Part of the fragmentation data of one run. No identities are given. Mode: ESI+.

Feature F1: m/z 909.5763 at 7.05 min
strong (>30%): 909.5778
medium (5-30%): 284.8847 863.5669 896.5820 905.6263
weak (<5%): 133.0840 223.0617 285.9786 330.8685 337.2695 338.1178 365.0462 469.0371 476.7869 502.7440 505.9340 507.4649 571.0007 580.7417 591.7033 805.5297 906.6247

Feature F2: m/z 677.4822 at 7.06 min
strong (>30%): 337.1029 365.1341 677.4763
medium (5-30%): 338.1048 366.1411
weak (<5%): 141.0332 164.9340 242.8674 262.8848 311.1534 367.1428 382.8104 460.2985 603.7853 631.4067

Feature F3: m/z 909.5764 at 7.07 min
strong (>30%): 909.5737
medium (5-30%): 864.5721 905.6279
weak (<5%): 164.9195 203.1273 244.9010 266.8665 320.2178 339.2785 430.8080 458.8678 547.0814 561.0576 575.3388 712.8684 779.4912 794.5137 805.5038 806.5239 808.5425 843.0981 863.5829

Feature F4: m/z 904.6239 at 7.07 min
strong (>30%): 87.0426 230.2556 277.8398 337.1051 365.1472 402.8196 554.7563 805.5345 864.5569 904.6248
medium (5-30%): 164.9346 288.8670 352.8511 360.2532 398.8858 514.3016 568.7641 584.6046 588.5119 669.0306 805.4313 867.0076

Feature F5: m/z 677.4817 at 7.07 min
strong (>30%): 337.1047 365.1350
medium (5-30%): 338.1046 366.1425 677.4724
weak (<5%): 81.0704 163.0762 164.9292 246.9941 261.1012 262.9019 314.9505 338.0664 339.0722 363.2325 364.8906 365.0603 367.1525 474.8295 501.1412 509.3816 552.0335

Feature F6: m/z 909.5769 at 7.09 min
strong (>30%): 909.5797
medium (5-30%): 87.0418 863.5615 864.5734 905.6459 906.6141
weak (<5%): 109.1077 164.9290 205.1319 222.0989 273.9698 283.0317 314.1989 409.8232 463.1481 465.0696 474.2722 492.0524 558.7203 628.4219 716.6370 775.5221

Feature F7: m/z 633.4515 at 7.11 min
strong (>30%): 633.4507
medium (5-30%): 124.9380 280.9655 316.8380 321.2386 322.0359 335.3080 346.8548 362.2850 364.3302 382.0670 395.3668 404.7731 410.1138 416.9921 471.8083 501.0036 501.1259 531.6833 617.4786

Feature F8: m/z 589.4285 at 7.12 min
strong (>30%): 589.4340
medium (5-30%): 243.2835 337.0930 343.2237
weak (<5%): 89.0531 136.9167 262.9042 301.1373 365.1294 368.8574 393.2181 394.8332 395.0275 413.3713 432.1440 489.0326 510.0121 510.1229 525.9787 586.4796 586.5145 586.6696

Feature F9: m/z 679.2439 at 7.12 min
strong (>30%): 337.1024 365.1369
medium (5-30%): 338.1091 366.1388
weak (<5%): 163.1488 164.9272 198.9357 336.9471 337.0565 339.1060 366.1884 480.1058 677.4158 677.4755

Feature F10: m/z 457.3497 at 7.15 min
strong (>30%): 457.3509
medium (5-30%): 337.1028
weak (<5%): 138.9772 142.9468 200.0742 261.1342 264.8712 326.8588 342.1985 368.3437 376.9825 407.8087 442.9029 452.9272

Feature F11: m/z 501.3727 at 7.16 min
strong (>30%): 501.3801
medium (5-30%): 88.0456 455.9153
weak (<5%): 98.9209 115.0680 160.0970 164.9343 175.1244 305.8643 316.3064 337.2295 341.9201 378.0283 399.2190 404.8506 484.7718 498.2671 498.3689

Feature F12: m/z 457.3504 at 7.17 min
strong (>30%): 457.3516
medium (5-30%): 142.9480 337.1042
weak (<5%): 111.1190 133.0823 164.9345 185.0755 203.1062 229.1444 244.8816 262.9061 264.9134 277.0943 299.0613 317.0296 322.8080 342.9606 362.9273 387.8320 418.0694 419.2888 455.3372

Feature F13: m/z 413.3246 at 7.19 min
strong (>30%): 413.3227
medium (5-30%): 149.0594 292.8741
weak (<5%): 101.0691 120.9670 126.0830 142.9490 150.0618 151.0669 155.0394 284.8610 315.1243 352.0508 355.1039 358.1404 395.9541 411.2740 411.3153

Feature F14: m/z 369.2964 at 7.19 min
strong (>30%): 369.2996
medium (5-30%): 176.9778 226.9896 367.1373
weak (<5%): 186.9146

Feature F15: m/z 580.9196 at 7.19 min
strong (>30%): 99.0802 117.0911 146.1057 164.9354 234.1591 255.1894 256.1220 262.9255 273.1905 313.0251 327.1978 337.1027 357.0621 365.1285 417.2457 469.0669 515.8218 559.2548 569.9413 572.4067 572.9028
medium (5-30%): 353.3203

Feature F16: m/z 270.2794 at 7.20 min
strong (>30%): 270.2820
medium (5-30%): 228.2297
weak (<5%): 88.0759 99.1143 136.1190 201.1656 227.1491 230.1355

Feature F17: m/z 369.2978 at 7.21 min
strong (>30%): 369.2955
medium (5-30%): 150.0500 301.9992 367.1309
weak (<5%): 109.1006 123.0849 213.1097

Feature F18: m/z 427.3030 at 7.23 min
strong (>30%): 427.3052
medium (5-30%): 194.0880 301.1450 375.3989 425.2504
weak (<5%): 163.0376 232.0649 366.9906 393.2652 424.4811

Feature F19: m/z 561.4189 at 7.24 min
strong (>30%): 559.3788
medium (5-30%): 115.0760 117.0908 121.9142 175.1358 291.2245 345.6749 376.7707 464.8227 496.7326 504.1958 553.8613
weak (<5%): 151.0257 187.0186 235.0501 406.1986 407.2980 436.1298 514.7328 519.2499 559.2198 559.5341

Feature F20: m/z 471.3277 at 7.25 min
strong (>30%): 471.3331
medium (5-30%): 87.0463 91.0514 115.0765 140.0658 142.9491 149.0630 175.0165 245.0822 251.0435 266.9963 338.9462 377.1908 390.8385 406.9669 411.0704 447.8737 469.3269
weak (<5%): 220.9795 307.1128 426.8324

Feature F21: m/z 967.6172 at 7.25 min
strong (>30%): 967.6180
medium (5-30%): 459.2408 584.9380 763.7575 921.6207 963.6790
weak (<5%): 87.0466 224.8877 253.1834 261.1758 337.1120 356.2585 503.9241 524.7715 556.3184 590.7964 605.3519 643.3528 650.6193 814.4160 943.6715 964.6653

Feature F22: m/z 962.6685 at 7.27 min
strong (>30%): 87.0442 962.6600
medium (5-30%): 115.9635 181.0987 203.1245 305.2183 305.8554 338.1145 365.1307 424.8254 430.8065 491.2834 508.7666 514.7253 795.8089 823.6763 837.1674 863.5754 864.2958 897.0872 913.7120 921.6228

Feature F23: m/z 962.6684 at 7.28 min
strong (>30%): 87.0446 129.0779 386.8265 921.6076
medium (5-30%): 87.0175 180.9104 349.2733 418.0081 457.2824 472.0444 502.9128 510.7777 560.7474 583.1373 605.6561 633.3973 661.4582 691.4302 693.3620 705.3868 817.5631 959.0023

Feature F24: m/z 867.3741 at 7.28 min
strong (>30%): 553.2549
medium (5-30%): 133.9736 149.0556 161.9861 177.1139 178.0726 215.0990 218.0497 246.9812 337.1005 356.8153 376.0519 419.1951 426.8232 429.2970 469.3321 482.7681 554.2612 577.0272 603.4153 641.3385 684.7129

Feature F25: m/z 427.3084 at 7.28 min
strong (>30%): 425.2928 427.3068
medium (5-30%): 140.0666 185.1037 200.0336 281.2437 325.8622 425.2237 425.2504
weak (<5%): 172.0200 366.1371 411.2661 425.3648

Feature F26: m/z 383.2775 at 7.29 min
strong (>30%): 383.2769
medium (5-30%): 87.0435 156.0506 164.9240 262.9160 265.2597 282.8358 284.8878 294.3240 296.8784 297.2581 310.8683 321.1576 325.8673 340.9963 345.1393

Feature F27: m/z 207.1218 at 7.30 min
strong (>30%): 148.0884 165.1139
medium (5-30%): 83.0582 124.0464 124.0884 131.1134 162.1433 166.0947 167.1028

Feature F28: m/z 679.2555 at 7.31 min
strong (>30%): 337.1053 365.1370 366.1409
medium (5-30%): 338.1105 367.1470
weak (<5%): 216.9227 253.0241 325.8888 353.2924 367.0055 661.8678 677.4196

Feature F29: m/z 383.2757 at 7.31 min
strong (>30%): 383.2747
medium (5-30%): 142.9480 188.0291 189.0075 190.9242 232.1063 339.3432 364.8433 381.1096 381.3127
weak (<5%): 164.9285 300.8881

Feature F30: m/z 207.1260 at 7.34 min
strong (>30%): 148.0851 165.1118 207.1237
medium (5-30%): 83.0568 119.0840 124.0872 155.9799 166.0995 190.0947
weak (<5%): 135.0868

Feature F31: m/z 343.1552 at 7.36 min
strong (>30%): 163.0758
medium (5-30%): 105.0344 164.0784 341.2763
weak (<5%): 118.9197 162.9879 219.1381 288.8609 290.1428 324.3239

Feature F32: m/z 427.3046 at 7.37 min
strong (>30%): 427.3057
medium (5-30%): 123.0786 164.9290 216.9188 365.1409 410.2379 425.2855
weak (<5%): 90.9751 208.0531 239.8960 308.8006 382.2984 384.1931 411.2545 425.2220

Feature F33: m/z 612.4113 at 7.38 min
strong (>30%): 612.4143
medium (5-30%): 87.0441 117.0915 142.9483 153.1411 175.1435 266.8740 311.0727 313.1945 337.0978 418.8089 608.9030 609.7565 609.9537 610.4366 610.5833
weak (<5%): 164.9312 176.1278 233.1766 436.7675 601.4112 602.4266

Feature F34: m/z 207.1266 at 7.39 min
strong (>30%): 165.1118 207.1229
medium (5-30%): 105.0294 124.0877 148.0851 166.0963
weak (<5%): 83.0615 103.0756 107.0614 149.0932

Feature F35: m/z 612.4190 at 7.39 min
strong (>30%): 612.4152
medium (5-30%): 186.1188 337.0630 337.1054 337.2452 365.1499 422.6829
weak (<5%): 98.9841 147.1166 175.1370 243.1292 244.1675 256.1542 273.1603 273.2007 302.7059 319.2075 364.8234 572.9322 602.4191 609.6245 609.9336

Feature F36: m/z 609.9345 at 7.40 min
strong (>30%): 117.0886 124.0870 135.0915 151.0750 175.1294 186.1270 233.1536 258.9622 267.1859 268.8752 273.9690 283.2702 317.1720 328.7600 408.8021 434.9452 451.0504 467.2463 533.1827 567.8209 583.7563 609.9352

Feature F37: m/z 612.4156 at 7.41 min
strong (>30%): 612.4147
medium (5-30%): 81.0301 175.1328 337.1051 610.3554 610.4368
weak (<5%): 117.0896 178.9184 186.1234 204.9182 215.1505 233.1626 349.2571 389.2727 402.4803 423.1513 445.2696 447.3131 518.7186 601.9448 603.4323 609.9454

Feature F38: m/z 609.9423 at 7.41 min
strong (>30%): 81.0253 117.0901 157.1265 176.1432 186.1222 234.1437 244.1622 246.8528 270.7059 273.1863 291.2255 307.0041 337.0696 337.1046 360.7437 360.7801 365.1420 371.2431 389.2583 429.2671 601.9451 609.9373

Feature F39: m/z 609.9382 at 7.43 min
strong (>30%): 117.0892 118.9075 186.1252 303.2366 318.8946 337.1071 357.7617 413.2060 451.0547 514.3409 520.7471 543.3741 588.2061 601.9264 607.6760
medium (5-30%): 264.8577 302.9299 303.9636 338.0988 368.2781 488.3172 510.2393

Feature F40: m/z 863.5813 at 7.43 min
strong (>30%): 863.5797
medium (5-30%): 157.0960 219.0562 226.8929 284.8892 337.1049 469.0666 511.2560 521.1941 552.2180 555.2793 572.6884 580.6506 719.4868 741.5715 745.5128 759.5546 774.7714 792.0089 817.6003 819.5648 859.6205

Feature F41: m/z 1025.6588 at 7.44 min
strong (>30%): 1025.6633
medium (5-30%): 87.0435 166.9273 338.1018 357.1988 494.9418 683.0519 817.5941 921.6181 980.6379 980.6954 982.8735 1009.5352 1021.6974 1022.7087 1023.2678
weak (<5%): 400.2235 409.0907 512.8065 603.3550 777.5130 979.6443

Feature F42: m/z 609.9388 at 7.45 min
strong (>30%): 117.0898 124.0764 164.9279 176.1176 215.1399 233.1753 244.1650 253.1673 311.3289 337.0992 344.7935 365.1402 447.3017 505.3360 513.9338 514.1881 545.3840 564.2793 574.6793 597.4095 608.2592 609.9341

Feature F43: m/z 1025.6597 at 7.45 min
strong (>30%): 1025.6604
medium (5-30%): 337.1059 979.6585 1021.6937 1022.7045
weak (<5%): 239.1631 284.8960 306.8677 354.1512 400.7619 520.7379 521.7222 584.3974 608.8340 618.6805 624.0996 629.1552 747.4930 877.6202 980.6628 1008.6955 1024.0559

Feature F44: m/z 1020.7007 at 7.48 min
strong (>30%): 87.0460 88.0455 979.6487 1020.6865
medium (5-30%): 172.9229 249.9428 337.1061 338.0139 354.8139 365.1349 408.8174 433.9851 435.8305 440.7703 491.9296 546.9861 568.7854 576.9573 863.5704 927.5257 980.6682 1012.8946

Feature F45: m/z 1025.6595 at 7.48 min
strong (>30%): 1025.6637
medium (5-30%): 87.0446 88.0484 89.0554 164.9229 284.8937 337.1123 338.2910 409.8457 505.3603 528.7438 880.5635 907.3222 955.8601 979.6187 979.6632 980.6567 981.3940 981.6852 990.0696 1013.7297 1021.6999

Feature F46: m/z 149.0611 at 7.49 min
strong (>30%): 149.0582
medium (5-30%): 105.0341

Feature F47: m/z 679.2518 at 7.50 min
strong (>30%): 337.1040 365.1353
medium (5-30%): 338.1062 366.1383
weak (<5%): 292.2967 330.9077 336.2224 362.8250 365.0758 367.1380 580.5869 583.1750 608.6949 677.4136

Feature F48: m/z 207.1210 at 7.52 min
strong (>30%): 165.1122 166.0975 207.1212
medium (5-30%): 83.0578 84.0560 114.9698 124.0848 125.0609 148.0878 150.0695 167.1007 181.1291

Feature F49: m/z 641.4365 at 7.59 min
strong (>30%): 641.4366
medium (5-30%): 117.0892 175.1382 215.1469 244.1714 630.9418 638.9863 639.4597
weak (<5%): 99.0772 118.0797 164.9296 186.1054 233.1722 273.1857 283.2298 302.2030 448.0046 457.0600 541.6503 609.6246 621.4127 631.4479

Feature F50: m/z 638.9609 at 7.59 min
strong (>30%): 186.1260 209.0878 283.2656 311.2929 337.0923 337.1233 338.1064 360.7530 630.9394 638.9520
medium (5-30%): 164.9308 197.1144 215.1496 224.0179 266.0596 300.1124 311.2264 487.3261 503.3065 512.2395 604.4120 636.3480

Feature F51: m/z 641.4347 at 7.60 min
strong (>30%): 641.4362
medium (5-30%): 215.1431 638.9572
weak (<5%): 117.0869 133.9687 175.1305 186.1228 233.1731 290.8750 291.2119 314.2303 331.7360 411.1007 440.7055 487.3174 544.3967 545.3651 607.1866 622.4170 628.1940 630.3755 639.4458

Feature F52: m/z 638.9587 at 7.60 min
strong (>30%): 115.0761 117.0908 131.0737 157.1238 175.1366 186.1260 215.1458 233.1771 244.1595 273.1879 291.2198 302.7023 337.1037 619.8817 630.4433 638.9498
medium (5-30%): 118.0949 218.0625 331.2177 433.2054 615.6877 636.5311

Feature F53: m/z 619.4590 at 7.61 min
strong (>30%): 117.0902 175.1344
medium (5-30%): 99.0828 115.0751 135.1040 137.1036 163.1116 175.1065 204.1565 233.1711 249.9828 250.1728 271.1931 305.1855 324.3263 337.0995 338.0791 365.1337 414.8257 426.3083 573.3560 617.7610

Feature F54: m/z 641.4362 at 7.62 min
strong (>30%): 641.4337
medium (5-30%): 117.0929 215.1450 630.4444 638.4294 638.9639
weak (<5%): 175.1331 186.1272 244.1632 254.9011 270.8857 275.3255 283.2640 330.1833 338.1008 360.7483 389.2549 449.3104 534.9938 585.2451 620.3412 630.9338

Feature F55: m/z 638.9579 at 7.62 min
strong (>30%): 81.0323 117.0906 141.9969 244.1609 283.2646 563.3763 604.3969 637.0831 637.4021 638.9490
medium (5-30%): 118.0964 172.9518 175.1342 192.0209 233.1695 234.1830 264.9368 273.1729 314.1982 404.8291 542.8586 630.4531

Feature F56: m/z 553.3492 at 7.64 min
strong (>30%): 550.6326 553.3464
medium (5-30%): 87.0427 88.0489 200.1223 203.1269 242.2881 258.1649 280.8250 315.2925 317.7084 337.1090 361.9421 371.1049 382.8688 445.2517 530.8491 539.4972 551.3482 551.6483
weak (<5%): 298.1562 530.3231

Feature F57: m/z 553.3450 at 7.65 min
strong (>30%): 553.3525
medium (5-30%): 87.0422 99.0427 157.1178 168.9507 215.1638 229.1423 255.1587 272.1592 322.2663 331.0523 337.1052 385.8255 446.2848 451.9129 457.0576 501.3420 530.3477 550.6335 550.8599 551.3766 551.6338

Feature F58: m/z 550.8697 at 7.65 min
strong (>30%): 87.0435 206.2200 298.3409 309.3295 310.2974 319.2115 353.0395
medium (5-30%): 81.0313 87.0632 200.1212 203.1301 225.0503 241.1035 335.7737 338.1169 357.2003 374.7644 412.2238 432.1795 451.9572 530.3516 547.8494

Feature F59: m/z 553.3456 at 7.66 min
strong (>30%): 87.0448 550.6295 553.3474
medium (5-30%): 81.0312 83.0843 88.0440 200.1121 219.1201 229.1420 264.8593 284.2993 287.7719 298.3465 337.1037 338.0945 353.2827 411.3184 474.7712 536.9008 550.5782 550.8769 551.6333

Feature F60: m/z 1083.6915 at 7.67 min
strong (>30%): 87.0463 88.0454 184.0755 286.8525 337.1072 406.3358 463.5206 510.7628 586.6648 587.2628 608.6956 653.6796 655.8015 848.0922 851.0501 885.3663 979.6973 1037.7245 1039.7100 1058.1221 1078.7189 1079.7429

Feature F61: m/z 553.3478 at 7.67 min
strong (>30%): 87.0437 550.6339 553.3508
medium (5-30%): 81.0310 93.0647 167.0093 186.1247 203.1332 242.2655 296.3001 337.1069 338.1070 341.1956 372.0768 468.3302 528.0060 545.3488 550.6930 550.8598 551.3629 551.6328 551.7708

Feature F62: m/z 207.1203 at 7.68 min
strong (>30%): 148.0873 165.1120 207.1238
medium (5-30%): 84.9607 125.0706 166.0966 166.1173
weak (<5%): 84.0425 124.0890

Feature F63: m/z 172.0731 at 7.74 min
strong (>30%): 130.0602 172.0720
medium (5-30%): 131.0637
weak (<5%): 153.0990

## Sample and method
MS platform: maXis
Study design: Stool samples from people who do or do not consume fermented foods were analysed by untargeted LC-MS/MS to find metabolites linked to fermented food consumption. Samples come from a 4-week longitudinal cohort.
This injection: run type: pooled QC
Dataset: Danone fermentation study
Tags: fecal, fermentation, fermented foods
